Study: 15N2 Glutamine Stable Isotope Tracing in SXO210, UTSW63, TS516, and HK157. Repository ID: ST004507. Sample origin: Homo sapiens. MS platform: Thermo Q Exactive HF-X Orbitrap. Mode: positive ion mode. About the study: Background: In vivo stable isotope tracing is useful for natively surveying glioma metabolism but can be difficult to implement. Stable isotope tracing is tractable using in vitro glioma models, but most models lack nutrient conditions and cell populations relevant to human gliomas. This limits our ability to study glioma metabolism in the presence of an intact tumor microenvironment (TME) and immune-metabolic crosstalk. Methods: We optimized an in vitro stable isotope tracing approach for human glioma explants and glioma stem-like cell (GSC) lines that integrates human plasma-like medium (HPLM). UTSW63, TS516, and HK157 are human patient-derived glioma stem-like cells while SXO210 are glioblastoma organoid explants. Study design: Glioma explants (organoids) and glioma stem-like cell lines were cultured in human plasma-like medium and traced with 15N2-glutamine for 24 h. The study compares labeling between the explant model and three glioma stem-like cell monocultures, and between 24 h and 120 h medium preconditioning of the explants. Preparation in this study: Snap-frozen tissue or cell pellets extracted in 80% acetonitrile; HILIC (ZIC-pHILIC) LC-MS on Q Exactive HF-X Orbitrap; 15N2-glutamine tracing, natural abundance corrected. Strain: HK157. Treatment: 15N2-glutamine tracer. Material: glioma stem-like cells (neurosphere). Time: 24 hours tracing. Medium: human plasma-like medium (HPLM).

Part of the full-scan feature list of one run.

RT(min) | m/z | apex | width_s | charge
5.14 | 115.086 | 4.4e4 | 9 | -
5.14 | 118.064 | 2.3e4 | 13 | -
5.14 | 287.120 | 2.0e4 | 9 | -
5.16 | 275.025 | 9.4e4 | 81 | -
5.16 | 139.122 | 8.5e4 | 41 | -
5.16 | 322.909 | 3.2e4 | 22 | -
5.16 | 130.086 | 2.9e4 | 18 | -
5.16 | 328.955 | 2.1e4 | 33 | -
5.16 | 354.857 | 2.0e4 | 53 | -
5.16 | 308.232 | 2.0e4 | 15 | -
5.18 | 265.138 | 8.0e4 | 11 | -
5.18 | 148.096 | 5.6e4 | 9 | -
5.18 | 127.123 | 2.7e4 | 18 | -
5.18 | 207.158 | 2.1e4 | 52 | -
5.20 | 241.127 | 8.9e4 | 9 | -
5.20 | 279.083 | 8.4e4 | 9 | -
5.20 | 304.898 | 4.0e4 | 27 | -
5.20 | 423.204 | 2.2e4 | 9 | -
5.22 | 320.872 | 4.7e4 | 68 | -
5.22 | 113.047 | 3.9e4 | 4 | -
5.22 | 159.112 | 3.3e4 | 22 | -
5.22 | 121.101 | 2.0e4 | 27 | -
5.22 | 232.060 | 2.0e4 | 22 | -
5.24 | 100.112 | 6.4e4 | 22 | -
5.24 | 232.144 | 2.8e4 | 14 | -
5.24 | 222.148 | 2.7e4 | 15 | -
5.24 | 364.879 | 2.4e4 | 103 | -
5.24 | 146.153 | 2.0e4 | 38 | -
5.26 | 194.102 | 2.1e4 | 8 | -
5.26 | 236.163 | 2.0e4 | 9 | -
5.28 | 196.094 | 3.8e4 | 6 | -
5.28 | 132.987 | 3.0e4 | 8 | -
5.28 | 105.070 | 2.9e4 | 40 | -
5.28 | 95.024 | 2.3e4 | 16 | -
5.28 | 156.101 | 2.2e4 | 6 | -
5.30 | 266.053 | 1.6e5 | 8 | -
5.30 | 250.079 | 1.3e5 | 8 | 1
5.30 | 113.047 | 1.2e5 | 8 | -
5.30 | 228.097 | 1.1e5 | 7 | -
5.30 | 118.065 | 3.4e4 | 15 | -
5.32 | 286.150 | 3.2e4 | 6 | -
5.32 | 348.905 | 2.2e4 | 33 | -
5.33 | 337.145 | 1.1e5 | 9 | -
5.33 | 182.190 | 3.4e4 | 12 | -
5.33 | 144.102 | 3.1e4 | 8 | -
5.33 | 128.107 | 2.3e4 | 15 | -
5.35 | 130.122 | 3.9e4 | 12 | -
5.35 | 152.070 | 2.4e4 | 19 | -
5.35 | 308.849 | 2.1e4 | 14 | -
5.37 | 315.163 | 3.3e4 | 9 | -
5.39 | 76.076 | 4.5e4 | 47 | -
5.39 | 88.097 | 2.1e4 | 11 | -
5.41 | 165.086 | 1.1e5 | 8 | -
5.41 | 213.122 | 6.9e4 | 25 | -
5.41 | 90.074 | 2.9e4 | 4 | -
5.41 | 282.888 | 2.6e4 | 18 | -
5.43 | 157.108 | 1.3e5 | 95 | -
5.43 | 125.107 | 1.2e5 | 27 | -
5.43 | 127.072 | 8.6e4 | 8 | -
5.43 | 164.091 | 6.8e4 | 8 | -
5.43 | 170.131 | 6.3e4 | 7 | -
5.43 | 146.081 | 5.6e4 | 7 | -
5.43 | 146.117 | 3.8e4 | 11 | -
5.43 | 157.136 | 3.8e4 | 11 | -
5.43 | 228.006 | 2.8e4 | 13 | -
5.43 | 314.145 | 2.6e4 | 25 | -
5.43 | 199.998 | 2.4e4 | 14 | -
5.43 | 129.138 | 2.2e4 | 12 | -
5.43 | 144.960 | 2.0e4 | 20 | -
5.43 | 92.057 | 2.0e4 | 28 | -
5.45 | 170.096 | 4.6e4 | 70 | -
5.45 | 85.039 | 3.2e4 | 27 | -
5.45 | 312.981 | 3.2e4 | 34 | -
5.45 | 124.039 | 2.9e4 | 12 | -
5.45 | 147.076 | 2.3e4 | 7 | -
5.47 | 101.107 | 7.2e4 | 13 | -
5.49 | 144.895 | 2.1e4 | 27 | -
5.51 | 88.021 | 4.6e4 | 7 | -
5.51 | 191.117 | 3.8e4 | 7 | -
5.53 | 103.054 | 2.3e5 | 8 | -
5.53 | 226.023 | 9.7e4 | 9 | -
5.53 | 134.026 | 4.7e4 | 7 | -
5.53 | 241.997 | 3.5e4 | 7 | -
5.53 | 178.035 | 2.2e4 | 77 | -
5.55 | 210.049 | 1.7e5 | 9 | -
5.55 | 118.065 | 8.7e4 | 7 | -
5.55 | 170.132 | 7.6e4 | 12 | -
5.55 | 107.049 | 4.3e4 | 7 | -
5.55 | 170.123 | 3.2e4 | 13 | -
5.55 | 266.016 | 2.7e4 | 5 | -
5.55 | 322.076 | 2.5e4 | 5 | -
5.55 | 117.066 | 2.1e4 | 14 | -
5.57 | 106.086 | 8.4e4 | 9 | -
5.57 | 178.873 | 4.3e4 | 25 | -
5.57 | 131.049 | 3.9e4 | 5 | -
5.57 | 297.007 | 2.9e4 | 13 | -
5.57 | 371.979 | 2.8e4 | 7 | -
5.59 | 170.170 | 6.5e4 | 6 | -
5.59 | 149.059 | 5.0e4 | 9 | -
5.59 | 324.823 | 2.4e4 | 11 | -
5.59 | 225.042 | 2.1e4 | 13 | -
5.59 | 220.970 | 2.0e4 | 12 | -
5.61 | 266.865 | 1.3e5 | 30 | -
5.61 | 170.132 | 1.0e5 | 23 | -
5.61 | 266.922 | 4.0e4 | 20 | -
5.61 | 252.048 | 4.0e4 | 6 | -
5.61 | 262.976 | 2.8e4 | 7 | -
5.61 | 359.027 | 2.7e4 | 11 | -
5.61 | 138.938 | 2.7e4 | 8 | -
5.61 | 144.960 | 2.3e4 | 9 | -
5.63 | 168.945 | 8.4e4 | 28 | -
5.63 | 355.069 | 5.5e4 | 26 | -
5.63 | 316.079 | 4.2e4 | 26 | -
5.63 | 118.076 | 4.2e4 | 8 | -
5.63 | 205.119 | 3.8e4 | 6 | -
5.63 | 139.039 | 3.2e4 | 7 | -
5.63 | 391.835 | 2.0e4 | 12 | -
5.65 | 87.093 | 2.1e5 | 3 | -
5.65 | 137.045 | 1.5e5 | 8 | -
5.65 | 307.043 | 1.4e5 | 8 | -
5.65 | 200.893 | 1.2e5 | 35 | -
5.65 | 146.925 | 1.0e5 | 33 | -
5.65 | 224.851 | 7.3e4 | 9 | -
5.65 | 262.110 | 4.6e4 | 50 | -
5.65 | 144.102 | 4.6e4 | 6 | -
5.65 | 228.231 | 4.0e4 | 18 | -
5.65 | 109.076 | 3.9e4 | 67 | -
5.65 | 309.036 | 3.3e4 | 8 | -
5.65 | 282.896 | 3.0e4 | 9 | -
5.65 | 242.078 | 2.5e4 | 8 | -
5.67 | 143.117 | 2.3e5 | 18 | -
5.67 | 162.899 | 1.7e5 | 39 | -
5.67 | 152.056 | 1.4e5 | 10 | -
5.67 | 306.059 | 9.8e4 | 8 | -
5.67 | 177.134 | 7.9e4 | 6 | -
5.67 | 119.083 | 7.8e4 | 5 | -
5.67 | 291.069 | 7.7e4 | 9 | -
5.67 | 192.110 | 7.3e4 | 21 | -
5.67 | 290.883 | 7.0e4 | 11 | -
5.67 | 226.104 | 6.4e4 | 6 | -
5.67 | 171.125 | 5.8e4 | 19 | -
5.67 | 268.103 | 5.6e4 | 9 | -
5.67 | 169.133 | 5.0e4 | 19 | -
5.67 | 172.116 | 4.8e4 | 9 | -
5.67 | 192.039 | 4.1e4 | 6 | -
5.67 | 213.159 | 3.7e4 | 10 | -
5.67 | 311.133 | 3.5e4 | 14 | -
5.67 | 139.111 | 3.0e4 | 14 | -
5.67 | 202.891 | 2.7e4 | 16 | -
5.67 | 191.022 | 2.6e4 | 19 | -
5.67 | 242.878 | 2.5e4 | 9 | -
5.67 | 268.863 | 2.3e4 | 26 | -
5.67 | 77.584 | 2.1e4 | 8 | -
5.69 | 152.056 | 2.0e5 | 6 | -
5.69 | 224.848 | 1.1e5 | 8 | -
5.69 | 290.084 | 7.0e4 | 9 | -
5.69 | 170.087 | 6.6e4 | 28 | -
5.69 | 357.086 | 3.9e4 | 9 | -
5.69 | 356.855 | 3.3e4 | 22 | -
5.69 | 372.829 | 3.3e4 | 27 | -
5.69 | 170.141 | 3.2e4 | 11 | -
5.69 | 297.081 | 3.1e4 | 23 | -
5.69 | 105.995 | 2.7e4 | 13 | -
5.69 | 124.039 | 2.5e4 | 26 | -
5.69 | 100.039 | 2.3e4 | 56 | -
5.69 | 267.998 | 2.3e4 | 22 | -
5.69 | 179.907 | 2.1e4 | 29 | -
5.69 | 154.066 | 2.0e4 | 16 | -
5.70 | 184.919 | 1.3e5 | 27 | -
5.70 | 170.123 | 5.1e4 | 9 | -
5.70 | 388.802 | 4.7e4 | 9 | -
5.70 | 300.859 | 4.3e4 | 8 | -
5.70 | 202.107 | 3.4e4 | 6 | -
5.70 | 383.043 | 2.0e4 | 18 | -
5.72 | 170.133 | 1.1e5 | 11 | -
5.72 | 117.102 | 8.0e4 | 18 | -
5.72 | 306.857 | 5.8e4 | 27 | -
5.72 | 234.917 | 5.4e4 | 12 | -
5.72 | 280.055 | 4.5e4 | 4 | -
5.72 | 348.867 | 4.0e4 | 18 | -
5.72 | 379.069 | 3.8e4 | 5 | -
5.72 | 204.044 | 2.8e4 | 22 | -
5.72 | 185.164 | 2.2e4 | 16 | -
5.74 | 250.891 | 1.4e5 | 25 | -
5.74 | 242.099 | 1.2e5 | 8 | -
5.74 | 278.954 | 4.7e4 | 22 | -
5.74 | 322.831 | 3.9e4 | 13 | -
5.74 | 264.081 | 3.6e4 | 6 | -
5.74 | 216.867 | 3.1e4 | 19 | -
5.74 | 320.872 | 2.1e4 | 12 | -
5.76 | 170.170 | 5.1e4 | 14 | -
5.76 | 344.980 | 3.3e4 | 15 | -
5.76 | 364.841 | 2.4e4 | 5 | -
5.78 | 176.875 | 1.9e5 | 37 | -
5.78 | 282.838 | 6.1e4 | 22 | -
5.78 | 80.954 | 4.3e4 | 20 | -
5.78 | 245.094 | 3.5e4 | 7 | -
5.78 | 367.816 | 2.9e4 | 8 | -
5.78 | 170.136 | 2.8e4 | 12 | -
5.78 | 327.880 | 2.6e4 | 7 | -
